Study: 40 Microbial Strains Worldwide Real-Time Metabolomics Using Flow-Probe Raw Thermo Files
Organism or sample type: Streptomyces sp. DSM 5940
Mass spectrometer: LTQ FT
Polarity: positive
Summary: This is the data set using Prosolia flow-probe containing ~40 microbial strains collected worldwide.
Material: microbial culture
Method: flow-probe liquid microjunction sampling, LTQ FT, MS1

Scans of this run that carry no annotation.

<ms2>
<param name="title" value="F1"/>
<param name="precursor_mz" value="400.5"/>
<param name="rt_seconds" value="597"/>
<mz_values>391.8 391.0 385.0 384.1 383.1 382.1 381.2 372.2 365.0 364.1 357.1 356.1 355.1 354.1 353.2 343.2 341.1 340.1 312.2 311.2 299.0 296.2 286.1 285.2 284.1 253.1 250.1 227.1</mz_values>
<intensity_values>5 12 15 15 78 100 37 7 21 7 16 20 12 10 7 7 6 6 6 13 5 7 9 6 6 6 6 7</intensity_values>
</ms2>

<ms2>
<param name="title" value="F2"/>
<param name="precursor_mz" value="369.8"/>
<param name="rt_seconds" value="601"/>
<mz_values>353.1 352.1 351.5 351.0 334.0 333.0 332.0 328.0 327.2 326.0 325.3 324.3 323.1 311.0 310.1 309.0 298.8 298.1 281.1 280.0 279.0 270.1 269.0 240.9 224.0 208.0 207.0 186.0</mz_values>
<intensity_values>10 38 6 40 5 7 9 7 4 19 15 32 7 6 4 5 8 4 15 4 4 5 5 100 6 6 30 5</intensity_values>
</ms2>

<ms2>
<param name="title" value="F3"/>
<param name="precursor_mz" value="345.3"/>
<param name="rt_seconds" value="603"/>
<mz_values>335.9 329.1 328.0 327.1 326.1 317.1 314.9 309.0 302.1 301.1 300.0 299.0 298.0 297.0 285.0 284.1 283.2 277.0 264.1 263.1 262.0 256.1 255.0 246.1 231.0 229.1 217.1 134.0</mz_values>
<intensity_values>5 6 28 51 22 8 3 5 5 13 46 100 16 10 10 6 5 4 20 3 9 4 8 6 5 12 3 4</intensity_values>
</ms2>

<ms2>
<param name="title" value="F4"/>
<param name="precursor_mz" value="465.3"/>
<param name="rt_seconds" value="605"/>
<mz_values>455.9 449.2 448.2 447.1 446.1 434.3 430.1 429.1 422.2 421.2 420.1 419.0 418.2 406.0 405.1 397.1 381.1 376.2 368.2 365.1 360.2 353.1 349.2 334.0 329.0 305.0 303.0 242.8</mz_values>
<intensity_values>12 9 43 100 78 8 6 17 12 16 25 55 10 13 19 10 89 7 6 8 25 10 8 6 8 6 19 8</intensity_values>
</ms2>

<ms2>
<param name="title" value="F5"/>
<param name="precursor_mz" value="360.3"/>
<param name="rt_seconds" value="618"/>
<mz_values>350.8 350.1 344.0 343.1 342.1 341.2 331.0 324.9 323.1 316.1 315.0 314.0 313.1 299.1 298.1 288.8 288.0 286.9 271.0 270.0 269.0 260.0 250.0 244.0 243.0 232.0 230.0 229.1</mz_values>
<intensity_values>8 6 30 36 51 67 6 17 6 14 22 100 7 7 10 26 10 16 26 11 15 36 8 5 10 7 6 9</intensity_values>
</ms2>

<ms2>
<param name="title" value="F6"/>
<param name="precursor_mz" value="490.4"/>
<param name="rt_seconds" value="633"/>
<mz_values>474.1 473.1 472.1 471.2 461.3 460.2 455.1 454.0 447.1 446.2 445.0 444.1 431.0 429.1 427.2 422.2 417.2 416.1 401.2 400.1 398.1 378.2 359.0 356.2 347.2 343.1 342.2 148.0</mz_values>
<intensity_values>11 30 100 15 2 2 1 4 2 2 4 1 1 1 2 1 4 9 3 2 3 3 3 5 5 2 4 7</intensity_values>
</ms2>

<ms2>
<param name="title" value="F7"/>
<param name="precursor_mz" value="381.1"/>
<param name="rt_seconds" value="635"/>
<mz_values>372.0 371.3 370.7 365.2 364.1 363.1 362.1 361.2 352.6 351.1 350.3 338.2 337.2 336.1 335.0 324.1 321.0 320.2 313.0 283.2 269.1 253.1 252.1 251.0 237.1 218.9 203.2 201.0</mz_values>
<intensity_values>8 7 11 7 49 100 51 7 12 10 6 14 10 29 7 6 13 9 7 37 13 11 6 25 6 33 7 9</intensity_values>
</ms2>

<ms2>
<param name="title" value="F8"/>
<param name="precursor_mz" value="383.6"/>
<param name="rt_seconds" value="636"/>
<mz_values>375.3 374.3 368.1 367.0 366.0 365.0 364.1 356.0 355.1 353.1 352.4 341.1 340.0 339.1 338.1 337.1 327.0 324.1 323.0 322.0 312.1 311.1 310.1 309.1 283.2 274.0 256.0 207.0</mz_values>
<intensity_values>3 7 7 23 46 83 9 21 100 6 4 4 21 26 59 37 4 4 6 6 7 6 23 11 5 6 9 4</intensity_values>
</ms2>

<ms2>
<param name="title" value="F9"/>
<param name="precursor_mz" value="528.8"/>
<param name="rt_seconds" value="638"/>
<mz_values>519.5 518.8 518.3 512.0 511.2 510.2 509.2 498.9 498.1 492.1 485.1 484.2 483.3 469.1 468.0 467.1 447.8 446.7 439.0 438.0 437.3 403.1 401.1 367.1 366.1 365.1 348.1 347.0</mz_values>
<intensity_values>9 11 8 7 29 76 48 7 13 6 7 9 11 14 22 46 7 18 12 10 10 10 21 15 38 100 21 65</intensity_values>
</ms2>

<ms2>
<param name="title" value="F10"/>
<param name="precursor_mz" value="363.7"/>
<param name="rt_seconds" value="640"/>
<mz_values>355.1 354.2 353.5 347.0 346.0 344.9 344.0 343.0 340.7 339.8 335.1 334.2 332.9 327.0 323.2 322.1 321.1 320.1 319.0 318.2 317.1 305.1 303.1 282.1 281.4 275.1 272.4 202.9</mz_values>
<intensity_values>9 21 6 13 20 53 4 7 8 11 6 3 7 4 21 15 5 7 6 5 8 12 6 5 23 4 4 100</intensity_values>
</ms2>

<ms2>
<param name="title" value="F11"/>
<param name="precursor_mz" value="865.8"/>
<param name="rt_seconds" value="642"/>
<mz_values>848.5 847.3 846.4 845.4 844.7 843.2 842.3 837.3 836.4 835.3 834.4 829.6 829.1 828.4 821.1 819.5 818.5 817.4 816.4 815.5 805.0 778.0 774.9 745.4 693.9 684.4 664.3 581.4</mz_values>
<intensity_values>14 53 100 3 3 2 4 9 22 6 16 3 4 17 2 9 10 18 55 2 4 2 3 2 2 4 5 2</intensity_values>
</ms2>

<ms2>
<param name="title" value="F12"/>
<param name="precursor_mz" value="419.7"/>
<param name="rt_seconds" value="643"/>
<mz_values>411.2 410.4 409.6 402.1 401.1 398.9 397.2 392.1 390.7 388.7 384.2 383.1 381.2 377.0 376.1 375.1 374.1 359.1 339.2 338.2 331.1 330.0 314.2 313.1 312.2 305.0 290.1 274.9</mz_values>
<intensity_values>5 12 7 28 65 5 4 4 4 6 6 18 6 4 4 5 3 5 3 3 18 100 7 8 6 3 3 5</intensity_values>
</ms2>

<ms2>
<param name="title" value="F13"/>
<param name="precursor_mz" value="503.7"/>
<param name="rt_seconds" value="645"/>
<mz_values>495.0 494.3 493.5 487.2 486.2 485.3 484.4 473.9 468.1 460.3 459.1 458.4 457.0 444.6 443.0 422.5 416.2 415.1 405.2 370.2 358.7 356.2 341.0 298.7 282.1 280.9 247.2 221.1</mz_values>
<intensity_values>8 13 19 9 44 54 27 8 8 18 28 11 13 9 38 7 8 20 11 15 8 12 45 46 11 100 10 13</intensity_values>
</ms2>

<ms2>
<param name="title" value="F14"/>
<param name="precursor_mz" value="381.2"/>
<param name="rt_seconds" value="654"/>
<mz_values>371.2 365.0 364.0 363.1 362.1 350.8 339.1 338.0 337.0 336.1 335.1 321.1 320.1 299.9 297.1 283.2 276.9 269.0 267.1 265.1 260.9 252.9 252.1 251.0 245.9 237.1 218.9 218.1</mz_values>
<intensity_values>17 6 50 100 46 25 5 6 17 14 14 13 11 5 8 34 6 15 23 7 15 5 14 23 6 6 30 5</intensity_values>
</ms2>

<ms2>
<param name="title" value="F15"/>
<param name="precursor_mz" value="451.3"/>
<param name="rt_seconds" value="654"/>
<mz_values>442.1 435.1 434.1 433.2 432.2 417.2 416.1 415.1 414.2 408.2 407.1 406.2 405.0 392.9 388.1 383.2 378.1 365.1 361.2 360.2 339.2 322.2 321.1 276.2 275.1 274.1 258.1 194.1</mz_values>
<intensity_values>2 14 100 88 6 1 5 3 1 2 1 3 7 4 2 1 1 2 1 2 1 2 10 1 5 1 2 1</intensity_values>
</ms2>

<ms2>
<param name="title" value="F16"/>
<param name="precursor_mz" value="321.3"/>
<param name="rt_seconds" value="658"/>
<mz_values>312.7 312.1 305.0 304.0 303.0 302.1 298.0 293.1 292.1 278.1 276.1 275.1 262.9 261.0 259.0 258.0 255.1 248.0 245.9 206.1 194.9 194.0 192.0 191.0 189.9 177.0 175.9 158.9</mz_values>
<intensity_values>14 100 2 19 70 7 2 1 2 2 8 39 1 2 2 9 2 2 3 2 6 22 7 18 1 2 3 2</intensity_values>
</ms2>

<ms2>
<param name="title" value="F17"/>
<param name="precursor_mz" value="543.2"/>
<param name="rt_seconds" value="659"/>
<mz_values>527.2 526.1 525.1 524.1 513.2 507.1 500.0 499.0 498.0 484.9 484.0 483.0 482.2 470.1 469.0 456.8 456.0 454.8 453.1 441.0 427.2 397.0 396.1 382.0 381.1 380.0 363.1 347.2</mz_values>
<intensity_values>23 48 100 51 14 14 16 17 19 19 32 28 11 18 15 68 21 45 17 12 19 11 31 17 72 19 24 17</intensity_values>
</ms2>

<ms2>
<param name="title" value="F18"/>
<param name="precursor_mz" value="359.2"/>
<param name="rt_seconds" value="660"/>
<mz_values>343.1 342.0 341.0 340.1 323.2 315.0 314.0 313.1 299.1 298.0 288.9 287.9 286.9 285.9 274.8 273.0 271.1 270.0 269.0 268.1 261.1 260.0 249.9 245.9 243.1 230.0 229.0 223.0</mz_values>
<intensity_values>4 30 32 32 3 14 100 3 4 11 5 13 9 5 3 3 4 15 12 5 3 23 3 2 3 3 13 3</intensity_values>
</ms2>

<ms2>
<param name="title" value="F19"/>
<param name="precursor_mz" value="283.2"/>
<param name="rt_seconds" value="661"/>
<mz_values>273.3 269.0 267.9 267.0 266.0 265.0 264.0 255.0 254.0 246.9 239.9 239.0 238.0 237.0 236.1 223.0 214.0 211.1 199.0 192.9 184.0 170.9 170.0 162.9 153.9 151.9 149.9 134.0</mz_values>
<intensity_values>8 6 21 74 77 100 37 8 14 9 6 10 11 10 7 10 9 5 8 6 30 5 7 4 23 18 18 4</intensity_values>
</ms2>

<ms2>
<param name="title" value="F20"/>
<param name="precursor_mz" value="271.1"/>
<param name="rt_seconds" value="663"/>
<mz_values>261.4 256.9 255.9 254.9 254.0 253.0 252.0 243.0 242.1 241.1 235.0 229.1 228.1 226.9 226.0 225.1 224.1 216.1 214.1 213.0 212.0 211.0 210.0 180.1 167.0 166.1 158.1 155.9</mz_values>
<intensity_values>3 3 6 14 41 100 23 5 8 3 3 5 16 7 7 9 6 3 2 3 10 32 7 3 3 3 6 3</intensity_values>
</ms2>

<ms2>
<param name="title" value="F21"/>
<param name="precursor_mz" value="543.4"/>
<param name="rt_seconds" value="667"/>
<mz_values>527.1 526.1 525.1 524.0 513.0 506.1 500.0 499.1 498.1 497.2 485.0 483.9 483.0 470.1 456.8 455.9 454.8 452.9 441.0 427.2 415.1 397.0 396.2 382.0 381.1 380.2 363.1 347.1</mz_values>
<intensity_values>19 42 100 61 11 10 10 16 24 9 16 17 25 15 77 23 55 11 12 10 12 9 14 13 40 14 25 14</intensity_values>
</ms2>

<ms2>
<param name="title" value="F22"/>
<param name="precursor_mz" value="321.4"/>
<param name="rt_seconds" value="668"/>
<mz_values>312.7 312.1 305.1 304.0 303.0 302.1 298.1 293.0 292.1 291.1 278.1 276.1 275.1 261.1 259.1 258.0 255.0 248.1 194.9 194.0 192.1 191.0 176.9 176.0</mz_values>
<intensity_values>19 100 1 14 53 4 2 2 2 1 1 7 31 2 1 7 1 1 4 16 4 14 2 2</intensity_values>
</ms2>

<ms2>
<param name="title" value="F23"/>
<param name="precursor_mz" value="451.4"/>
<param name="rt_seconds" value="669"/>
<mz_values>442.9 442.2 441.2 438.2 437.2 436.2 435.1 434.1 433.2 432.2 429.1 428.2 416.1 415.2 408.1 406.1 404.9 392.9 388.1 383.1 365.2 355.2 353.1 322.1 321.1 275.1 274.1 258.1</mz_values>
<intensity_values>7 16 4 2 8 2 13 100 80 7 1 2 4 3 3 3 24 4 2 7 2 2 2 2 10 3 2 2</intensity_values>
</ms2>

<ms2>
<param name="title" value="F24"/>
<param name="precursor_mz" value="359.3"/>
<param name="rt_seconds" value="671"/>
<mz_values>349.6 343.1 342.0 341.1 340.2 331.1 330.2 323.1 315.1 314.0 313.0 299.1 298.0 289.0 287.9 286.9 285.9 271.9 270.9 269.9 269.0 268.0 261.1 260.0 250.0 243.1 232.0 229.0</mz_values>
<intensity_values>6 6 45 39 57 4 5 4 20 100 4 4 10 9 50 33 16 4 11 63 32 19 3 32 4 9 5 16</intensity_values>
</ms2>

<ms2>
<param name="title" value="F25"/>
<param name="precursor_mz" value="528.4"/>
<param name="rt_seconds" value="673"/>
<mz_values>511.1 510.1 509.2 497.2 479.0 469.1 468.1 467.1 455.1 454.0 438.1 437.1 407.1 367.1 366.1 365.1 349.1 348.1 347.1 305.0 203.1</mz_values>
<intensity_values>5 15 45 2 1 2 7 36 1 4 1 5 2 3 14 100 2 9 62 2 2</intensity_values>
</ms2>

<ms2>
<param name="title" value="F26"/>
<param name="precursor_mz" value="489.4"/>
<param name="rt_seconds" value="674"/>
<mz_values>473.1 472.1 471.2 470.2 454.1 446.1 445.1 444.2 443.0 428.9 427.2 418.3 417.2 416.1 407.9 402.1 401.0 400.1 399.1 398.1 378.2 375.2 370.1 359.1 356.2 342.1 313.1 247.1</mz_values>
<intensity_values>22 100 20 10 3 3 3 3 4 3 3 3 4 12 2 3 9 2 3 6 3 2 2 4 7 5 2 3</intensity_values>
</ms2>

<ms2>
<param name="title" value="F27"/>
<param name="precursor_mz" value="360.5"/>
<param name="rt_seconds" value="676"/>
<mz_values>351.0 344.0 343.0 342.1 341.1 333.0 325.0 316.9 316.0 315.0 314.0 313.2 299.1 298.0 289.0 287.9 287.0 275.0 271.0 269.9 269.0 261.0 260.0 250.0 243.1 232.0 229.0 213.9</mz_values>
<intensity_values>3 10 12 31 22 2 4 2 8 14 100 2 3 8 6 4 2 3 7 3 3 4 32 4 7 3 5 2</intensity_values>
</ms2>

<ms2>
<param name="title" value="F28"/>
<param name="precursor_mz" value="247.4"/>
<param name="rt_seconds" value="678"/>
<mz_values>239.0 230.9 230.0 229.0 228.0 220.9 220.0 219.0 218.0 210.0 206.9 205.9 204.9 204.0 202.9 202.0 201.0 200.0 188.8 187.0 184.1 179.9 176.9 176.0 147.9 133.0 117.9 86.0</mz_values>
<intensity_values>10 24 100 77 36 7 11 13 16 11 12 28 12 11 29 42 24 10 63 9 7 22 17 10 19 7 23 15</intensity_values>
</ms2>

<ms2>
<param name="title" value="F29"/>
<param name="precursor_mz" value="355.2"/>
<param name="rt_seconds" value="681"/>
<mz_values>345.1 340.0 339.0 338.1 337.1 336.1 327.2 312.1 311.1 310.2 309.1 285.8 284.9 283.1 273.9 273.1 269.9 268.9 267.9 266.9 264.9 263.9</mz_values>
<intensity_values>1 2 8 2 4 4 1 1 2 1 2 22 100 1 1 4 2 6 19 92 3 1</intensity_values>
</ms2>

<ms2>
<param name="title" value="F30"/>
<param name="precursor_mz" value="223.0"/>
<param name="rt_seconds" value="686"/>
<mz_values>214.4 212.9 210.8 208.9 208.0 207.0 205.9 205.0 204.0 196.0 194.9 194.0 193.0 181.0 179.9 178.9 178.0 176.9 175.9 167.0 162.9 159.9 151.0 139.0 133.9 120.0 109.9 72.8</mz_values>
<intensity_values>9 6 7 55 9 100 33 73 52 7 39 31 15 13 14 19 29 24 30 8 14 6 7 6 94 7 6 8</intensity_values>
</ms2>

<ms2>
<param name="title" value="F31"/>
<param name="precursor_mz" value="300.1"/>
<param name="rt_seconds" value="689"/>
<mz_values>283.1 282.1 281.0 273.1 272.1 271.0 270.1 269.1 257.0 256.1 255.1 254.1 253.0 241.1 240.1 239.0 229.0 227.1 217.0 211.0 210.0 209.0 199.9 198.9 186.0 184.9 170.0 168.0</mz_values>
<intensity_values>29 90 100 7 19 53 7 7 7 12 16 10 9 6 6 7 6 11 6 9 6 22 16 31 7 9 8 7</intensity_values>
</ms2>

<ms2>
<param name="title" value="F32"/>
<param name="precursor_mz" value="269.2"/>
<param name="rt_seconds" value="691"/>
<mz_values>254.8 253.9 253.0 252.0 251.0 250.0 241.0 240.1 226.0 224.9 224.0 223.1 222.0 214.9 211.0 210.0 208.9 208.0 199.9 194.0 180.9 180.0 169.9 165.9 164.8 156.0 154.9 152.0</mz_values>
<intensity_values>12 21 100 37 62 42 10 12 15 12 46 11 8 15 21 11 40 6 12 12 18 7 45 6 72 8 7 6</intensity_values>
</ms2>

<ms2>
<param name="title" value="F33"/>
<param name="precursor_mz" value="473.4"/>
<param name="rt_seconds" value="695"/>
<mz_values>457.1 456.1 455.2 454.3 438.1 411.2 401.1 400.1 384.1 383.1 382.1 375.1 360.1 359.1 343.1 341.1 313.1 297.1</mz_values>
<intensity_values>20 100 8 4 2 1 2 10 1 1 4 1 2 9 3 1 1 3</intensity_values>
</ms2>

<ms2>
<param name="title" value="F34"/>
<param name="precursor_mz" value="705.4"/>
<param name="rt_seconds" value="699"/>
<mz_values>688.2 687.2 686.2 676.2 675.2 674.1 670.1 669.0 668.0 662.2 661.1 660.0 658.9 657.5 656.3 646.0 645.1 644.1 615.1 591.2 575.1 557.1 544.2 543.1 525.1 381.1 363.1 362.1</mz_values>
<intensity_values>48 100 66 9 16 12 12 9 13 12 24 25 22 9 10 13 43 12 17 9 10 10 14 78 36 15 16 19</intensity_values>
</ms2>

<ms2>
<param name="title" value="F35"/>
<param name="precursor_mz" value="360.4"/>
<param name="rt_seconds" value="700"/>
<mz_values>344.1 343.0 342.1 341.1 316.0 315.0 314.0 303.1 300.1 299.0 298.0 288.8 275.0 271.1 270.0 261.0 260.0 247.2 243.0 229.0 214.0</mz_values>
<intensity_values>7 8 26 8 11 14 100 1 2 2 7 1 1 1 2 3 23 1 5 5 1</intensity_values>
</ms2>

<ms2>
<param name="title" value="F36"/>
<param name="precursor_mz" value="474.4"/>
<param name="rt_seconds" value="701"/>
<mz_values>458.1 457.1 456.1 455.2 438.1 401.2 400.1 384.1 383.1 382.1 375.2 360.1 359.1 343.1 342.1 328.1 297.0 247.1</mz_values>
<intensity_values>5 26 100 6 2 3 11 2 1 4 1 2 1 3 5 2 3 2</intensity_values>
</ms2>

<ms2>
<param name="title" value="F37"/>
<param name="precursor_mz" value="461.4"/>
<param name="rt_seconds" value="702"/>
<mz_values>444.1 443.2 442.1 425.2 418.0 417.1 416.1 403.1 400.2 399.2 398.1 372.2 371.1 364.1 361.1 360.1 359.1 345.1 343.2 342.1 341.0 329.1 328.1 314.1 313.2 233.1 229.0 211.1</mz_values>
<intensity_values>21 54 61 4 6 8 17 5 4 5 25 8 5 6 11 8 13 6 8 26 31 14 100 7 19 30 20 11</intensity_values>
</ms2>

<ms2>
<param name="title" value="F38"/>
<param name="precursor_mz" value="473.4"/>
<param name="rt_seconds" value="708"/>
<mz_values>457.1 456.1 455.2 454.2 438.1 429.2 428.1 411.2 401.1 400.1 384.1 383.1 382.1 360.1 359.1 343.1 297.1</mz_values>
<intensity_values>20 100 8 4 2 1 1 1 2 11 2 1 4 2 8 4 4</intensity_values>
</ms2>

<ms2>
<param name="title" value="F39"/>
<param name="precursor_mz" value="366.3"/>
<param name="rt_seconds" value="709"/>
<mz_values>349.1 348.1 347.1 335.1 322.0 321.1 320.1 317.0 306.1 305.0 304.0 275.0 244.9 220.9 205.0 204.0 202.9 189.1 184.9</mz_values>
<intensity_values>5 17 100 2 1 1 2 2 2 15 2 6 1 1 2 6 75 2 7</intensity_values>
</ms2>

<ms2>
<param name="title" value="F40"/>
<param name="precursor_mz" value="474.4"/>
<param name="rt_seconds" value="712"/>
<mz_values>458.1 457.1 456.1 455.2 438.1 429.2 411.1 401.1 400.1 384.1 382.1 360.1 343.1 342.2 328.1 297.1 247.0</mz_values>
<intensity_values>5 25 100 5 2 1 1 3 11 2 4 2 3 3 1 3 1</intensity_values>
</ms2>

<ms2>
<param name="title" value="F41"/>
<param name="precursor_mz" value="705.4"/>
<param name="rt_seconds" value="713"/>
<mz_values>688.2 687.3 686.3 685.4 675.2 674.1 669.1 668.3 662.3 661.2 660.1 658.2 656.4 645.2 644.2 615.3 614.2 591.3 587.3 576.1 575.2 557.2 544.1 543.1 525.1 381.1 363.1 362.0</mz_values>
<intensity_values>58 100 94 13 9 9 11 7 11 24 19 7 16 26 7 21 8 10 11 7 8 7 19 78 38 10 19 11</intensity_values>
</ms2>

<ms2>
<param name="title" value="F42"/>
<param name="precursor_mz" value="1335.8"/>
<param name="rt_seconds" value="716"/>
<mz_values>1319.6 1316.5 1307.9 1291.7 1284.5 1277.2 1274.5 1258.6 1240.7 1238.3 1208.6 1187.5 1175.4 1174.5 1173.6 1157.4 1013.5 995.3 946.9 849.6 833.5 774.4 689.5</mz_values>
<intensity_values>7 12 8 3 3 100 3 3 4 3 7 3 67 3 7 22 30 31 9 3 3 3 8</intensity_values>
</ms2>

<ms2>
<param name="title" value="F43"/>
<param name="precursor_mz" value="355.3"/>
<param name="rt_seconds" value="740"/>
<mz_values>346.9 346.1 345.6 345.0 340.2 339.2 338.1 337.1 336.1 333.0 327.2 311.1 310.2 309.2 295.2 285.8 284.8 283.0 274.2 273.7 273.1 270.1 269.0 268.0 267.0 265.1 264.1</mz_values>
<intensity_values>2 4 2 2 1 8 9 12 7 2 1 2 3 1 1 32 98 1 4 3 10 2 6 25 100 6 3</intensity_values>
</ms2>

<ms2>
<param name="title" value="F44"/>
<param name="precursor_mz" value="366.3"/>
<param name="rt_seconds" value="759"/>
<mz_values>349.0 348.0 347.0 335.1 329.9 321.9 320.1 306.0 305.0 275.1 205.0 204.0 203.0 184.9</mz_values>
<intensity_values>3 11 62 2 1 2 1 2 9 4 2 8 100 6</intensity_values>
</ms2>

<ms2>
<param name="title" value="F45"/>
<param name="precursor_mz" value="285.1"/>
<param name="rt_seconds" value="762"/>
<mz_values>268.9 268.1 267.0 266.0 257.1 256.1 254.2 248.9 242.9 242.0 241.1 240.0 239.0 238.0 226.0 224.9 224.0 220.0 212.0 206.9 196.9 194.9 185.0 171.1 169.9 169.0 156.0 151.9</mz_values>
<intensity_values>100 10 19 14 5 11 1 2 2 1 2 3 4 2 2 5 1 1 1 2 3 2 2 3 1 2 1 1</intensity_values>
</ms2>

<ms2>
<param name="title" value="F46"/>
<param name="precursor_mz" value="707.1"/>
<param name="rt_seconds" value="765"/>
<mz_values>690.3 689.3 688.3 687.3 675.1 671.1 670.0 663.2 662.2 661.1 659.9 647.1 646.1 645.2 616.1 591.3 587.1 559.1 545.2 544.2 543.1 527.2 526.1 525.0 381.1 365.1 364.1 363.0</mz_values>
<intensity_values>10 30 35 39 5 5 6 10 10 13 11 6 6 20 6 5 4 7 7 11 33 10 7 18 6 100 16 5</intensity_values>
</ms2>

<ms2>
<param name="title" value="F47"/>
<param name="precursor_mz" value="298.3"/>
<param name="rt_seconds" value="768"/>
<mz_values>282.0 281.0 280.0 279.0 276.1 271.0 270.1 269.1 255.1 253.9 253.0 252.1 251.0 236.9 229.8 227.1 226.0 217.0 216.0 209.0 207.9 200.0 199.0 198.0 184.0 169.0 166.0 136.0</mz_values>
<intensity_values>6 21 22 12 4 17 100 3 3 4 4 4 3 2 12 2 11 8 3 5 14 3 33 11 3 4 4 5</intensity_values>
</ms2>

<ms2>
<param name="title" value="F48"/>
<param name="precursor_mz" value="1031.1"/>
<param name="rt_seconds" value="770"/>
<mz_values>1013.4 1012.4 1011.5 1000.8 987.9 986.3 983.6 971.3 970.4 969.8 969.2 956.0 923.6 910.5 907.9 883.3 882.5 869.4 868.2 867.3 851.3 850.3 849.2 706.1 688.4 687.1 527.0 526.1</mz_values>
<intensity_values>19 71 6 12 5 9 4 45 100 15 5 3 3 4 4 6 4 15 84 24 8 39 10 10 7 4 4 4</intensity_values>
</ms2>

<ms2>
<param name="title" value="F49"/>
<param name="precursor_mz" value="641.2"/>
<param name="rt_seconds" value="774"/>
<mz_values>624.0 623.0 622.5 621.3 605.1 597.2 596.2 594.0 512.1 509.2 454.2 453.0 435.1 393.0 365.2 345.1 321.0 291.0</mz_values>
<intensity_values>10 100 30 4 1 2 2 1 1 1 2 27 5 2 2 2 2 1</intensity_values>
</ms2>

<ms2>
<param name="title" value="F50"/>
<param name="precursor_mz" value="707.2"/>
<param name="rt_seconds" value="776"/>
<mz_values>690.2 689.2 688.2 687.2 677.0 671.0 664.2 663.1 662.1 661.1 660.1 647.1 646.2 645.2 617.1 578.2 560.2 559.1 545.1 544.1 543.1 527.2 526.0 525.0 381.2 365.1 364.0 347.1</mz_values>
<intensity_values>7 15 17 15 3 3 3 5 3 5 2 4 3 9 2 2 3 4 4 6 13 4 4 6 2 100 5 4</intensity_values>
</ms2>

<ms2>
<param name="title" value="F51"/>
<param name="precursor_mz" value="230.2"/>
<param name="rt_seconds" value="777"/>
<mz_values>214.1 213.0 212.0 211.0 203.1 202.0 201.0 188.9 188.0 187.0 186.0 185.0 184.0 183.0 172.0 170.0 166.0 154.0 150.9 129.9 125.9 115.9 114.0 104.8 97.9 85.8 71.8 69.9</mz_values>
<intensity_values>5 20 33 16 3 4 4 4 2 9 100 8 12 5 7 4 3 6 12 4 2 5 3 4 3 3 4 3</intensity_values>
</ms2>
